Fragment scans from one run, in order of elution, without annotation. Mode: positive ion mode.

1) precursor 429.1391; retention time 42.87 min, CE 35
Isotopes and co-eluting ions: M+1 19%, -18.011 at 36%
112.9550 [21]  117.1540 [20]  130.9088 [38]  151.1711 [23]  151.1761 [22]  169.1538 [19]  169.1582 [19]  171.1835 [21]  178.7814 [21]  184.8933 [35]  184.9044 [32]  235.1331 [72]  236.1359 [100]  248.0917 [54]  284.2869 [46]  289.1075 [69]  290.1826 [20]  290.2675 [28]  307.1189 [27]  322.7230 [21]  327.7485 [53]  327.7678 [33]  330.3558 [24]  336.6753 [25]  336.8200 [27]  408.9171 [26]  409.0846 [25]  423.0408 [47]

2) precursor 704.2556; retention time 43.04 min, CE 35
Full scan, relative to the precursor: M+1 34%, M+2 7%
284.1498 [18]  302.1580 [12]  307.0308 [4]  406.7631 [4]  414.8339 [4]  416.1943 [7]  425.2687 [9]  434.2026 [100]  461.2551 [4]  481.1391 [15]  516.9756 [18]  517.7203 [23]  541.6860 [4]  554.2026 [12]  559.8083 [4]  559.8867 [11]  560.2385 [6]  562.0758 [19]  562.3492 [4]  562.5161 [8]  562.9555 [23]  571.5349 [5]  571.7082 [4]  572.2137 [28]  572.5748 [4]  597.2426 [6]  610.5690 [8]  677.0249 [14]

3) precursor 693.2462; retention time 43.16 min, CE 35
270.1341 [100]  271.1375 [80]  272.1396 [42]  288.1445 [31]  289.1482 [17]  385.1698 [19]  403.1786 [18]  404.1806 [29]  420.1854 [45]  421.1900 [64]  422.1926 [75]  460.7149 [20]  481.1372 [20]  517.7180 [36]  518.0908 [14]  520.9783 [10]  541.1888 [18]  542.1930 [52]  543.1981 [12]  559.2004 [24]  560.2043 [85]  560.3208 [20]  561.1986 [25]  562.9574 [33]  563.8258 [11]  572.1993 [11]  614.2818 [39]  671.9611 [15]

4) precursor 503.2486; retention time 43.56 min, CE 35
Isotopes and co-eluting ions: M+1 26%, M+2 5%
154.9035 [8]  163.8709 [10]  195.8140 [7]  195.8363 [12]  239.0549 [10]  279.1059 [10]  279.1794 [11]  279.2098 [8]  289.9570 [12]  311.0823 [11]  311.1284 [38]  323.1279 [100]  327.7439 [22]  340.0661 [38]  341.1383 [27]  353.4026 [8]  384.3353 [9]  384.4567 [13]  407.8134 [10]  425.2787 [34]  431.4808 [8]  431.7177 [10]  456.0043 [8]  456.0340 [10]  480.8088 [10]  481.0272 [9]  481.7782 [19]  483.7249 [24]

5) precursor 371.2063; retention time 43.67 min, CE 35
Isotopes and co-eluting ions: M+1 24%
106.0501 [52]  148.8158 [45]  148.8244 [38]  176.8957 [35]  182.0439 [48]  182.1779 [55]  199.0595 [36]  217.2305 [92]  221.1881 [52]  241.8800 [42]  278.2254 [38]  283.1212 [36]  283.1404 [47]  296.9599 [44]  297.0866 [37]  297.1085 [55]  302.2859 [36]  302.3737 [49]  304.8231 [97]  327.0895 [100]  332.9512 [41]  339.9600 [37]  340.1147 [53]  349.4031 [43]

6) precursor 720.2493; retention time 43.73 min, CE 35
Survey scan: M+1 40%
185.1121 [8]  213.1310 [8]  270.1337 [100]  271.1372 [67]  272.1392 [28]  288.1435 [24]  327.7414 [9]  420.0817 [9]  420.1848 [28]  421.1886 [25]  422.1922 [36]  460.7304 [17]  479.8549 [9]  481.7797 [10]  483.0690 [15]  502.6761 [10]  516.9767 [33]  518.4656 [13]  519.2149 [29]  561.6353 [10]  562.0767 [30]  562.9535 [15]  571.2006 [16]  572.2051 [39]  589.2079 [14]  590.2159 [42]  614.3033 [44]  675.7562 [27]

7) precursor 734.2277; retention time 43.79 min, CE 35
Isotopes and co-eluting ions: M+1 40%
270.1144 [22]  301.6866 [21]  359.1692 [23]  378.4199 [21]  456.0614 [23]  456.6789 [21]  460.7135 [29]  481.1356 [64]  483.0805 [39]  516.9745 [94]  518.0995 [32]  518.4614 [47]  519.2120 [65]  519.5910 [44]  520.5140 [22]  520.7115 [25]  524.5196 [21]  531.3428 [22]  531.4431 [25]  555.7209 [21]  561.1954 [71]  562.9509 [100]  610.5629 [66]  612.6486 [76]  615.1029 [21]  615.7950 [43]  675.7473 [67]  681.5536 [26]

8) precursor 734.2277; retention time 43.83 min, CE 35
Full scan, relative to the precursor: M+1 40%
271.0598 [10]  272.0632 [2]  288.1441 [6]  420.1864 [9]  421.1902 [3]  519.1136 [6]  520.1172 [3]  558.1984 [3]  565.1558 [3]  651.1561 [64]  652.1595 [32]  653.1624 [6]  690.2388 [100]  691.2429 [59]  692.2445 [10]  716.2191 [7]  717.2211 [4]

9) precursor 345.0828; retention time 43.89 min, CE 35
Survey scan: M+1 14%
241.0717 [100]

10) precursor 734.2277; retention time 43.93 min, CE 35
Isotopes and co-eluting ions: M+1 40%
374.3723 [17]  394.9222 [18]  460.7249 [24]  475.3929 [17]  516.9114 [15]  516.9734 [43]  526.6603 [15]  541.2067 [15]  560.7607 [23]  561.2001 [53]  561.6336 [22]  562.0807 [53]  562.5256 [27]  562.9538 [63]  583.9012 [16]  607.4766 [15]  612.6509 [38]  613.7094 [36]  614.2614 [64]  614.7462 [63]  615.5759 [16]  615.7975 [23]  653.1636 [58]  677.0294 [49]  679.6113 [15]  691.1062 [28]  692.2459 [100]  710.6038 [22]

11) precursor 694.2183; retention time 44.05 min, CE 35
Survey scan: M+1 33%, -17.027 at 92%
264.2416 [11]  332.6502 [16]  332.6941 [11]  332.7281 [12]  372.2701 [19]  448.3206 [12]  450.5026 [21]  460.7087 [27]  461.0959 [30]  480.8244 [19]  502.5143 [17]  515.8475 [13]  517.7196 [38]  518.0835 [21]  518.8405 [29]  519.3463 [20]  519.5894 [20]  520.7195 [22]  561.1943 [27]  610.5734 [40]  612.7216 [12]  614.2744 [100]  643.2441 [30]  671.9603 [25]  674.4796 [14]  675.2686 [99]  675.5019 [16]  675.7510 [21]

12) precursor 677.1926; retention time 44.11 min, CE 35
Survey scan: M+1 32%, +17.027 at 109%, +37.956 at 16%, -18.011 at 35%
177.0243 [29]  177.0634 [19]  389.4054 [28]  395.0564 [22]  473.9718 [18]  475.2048 [39]  480.1732 [26]  481.1398 [63]  483.0706 [40]  483.1861 [18]  518.4681 [67]  519.2159 [59]  519.5831 [56]  520.7158 [54]  560.7650 [48]  562.0760 [100]  562.9530 [72]  563.0974 [24]  563.1733 [20]  569.5407 [33]  610.5700 [81]  610.6837 [23]  613.7014 [68]  614.9212 [17]  618.0747 [20]  641.0164 [21]  671.9608 [62]  675.5458 [19]

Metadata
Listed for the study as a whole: Petroselinum crispum, blank sample
MS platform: LTQ-FT (Thermo Fisher Scientific)
Sample: cultivar: Paramount; organism: Petroselinum crispum; treatment: cultivation shelf grown; tissue: shoot
Project: LC-MS analysis of parsley
